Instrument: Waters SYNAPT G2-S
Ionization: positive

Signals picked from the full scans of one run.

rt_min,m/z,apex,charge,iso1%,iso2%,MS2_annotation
6.67,520.269,2.1e4,1,28,-,
6.67,570.213,1.7e4,-,-,-,
6.67,450.266,1.2e4,-,-,-,
6.67,574.214,7.7e3,-,-,-,
6.67,561.725,4.5e3,-,-,-,
6.67,811.389,3.7e3,-,-,-,
6.67,128.062,2.7e3,-,-,-,
6.67,811.603,2.3e3,-,-,-,
6.73,769.555,6.4e4,-,-,-,
6.73,627.533,2.5e4,1,42,-,
6.73,460.377,9.7e3,-,-,-,
6.73,458.361,6.2e3,-,-,-,
6.73,477.230,3.3e3,-,-,-,
6.79,496.272,1.2e5,1,29,-,C26H42NO6S+
6.79,536.264,8.0e4,-,-,-,C26H43NO7S [M+Na]+
6.79,478.261,4.4e4,1,26,-,
6.79,514.282,3.5e4,-,-,-,
6.79,558.246,2.7e4,-,-,-,
6.79,460.251,2.3e4,1,32,-,C26H38NO4S+
6.79,285.204,5.7e3,-,-,-,
6.79,407.203,4.6e3,1,27,-,
6.79,763.458,2.8e3,1,54,-,
6.88,503.299,1.8e4,-,-,-,
6.88,315.178,1.6e4,-,-,-,
6.88,485.288,1.1e4,-,-,-,
6.88,518.253,8.4e3,1,37,-,
6.88,525.282,7.7e3,-,-,-,
6.88,441.299,5.4e3,-,-,-,
6.94,403.753,5.4e3,2,40,-,
6.94,165.048,5.2e3,-,-,-,
7.02,373.256,1.9e4,1,21,-,
7.08,461.307,5.1e4,1,22,4,
7.08,417.281,4.1e4,1,20,-,
7.08,329.230,1.2e4,-,-,-,
7.08,544.267,4.7e3,-,-,-,
7.08,291.157,4.5e3,-,-,-,
7.08,523.286,3.3e3,-,-,-,
7.08,556.221,2.7e3,-,-,-,
7.08,421.313,2.2e3,-,-,-,
7.16,505.333,3.2e4,-,-,-,
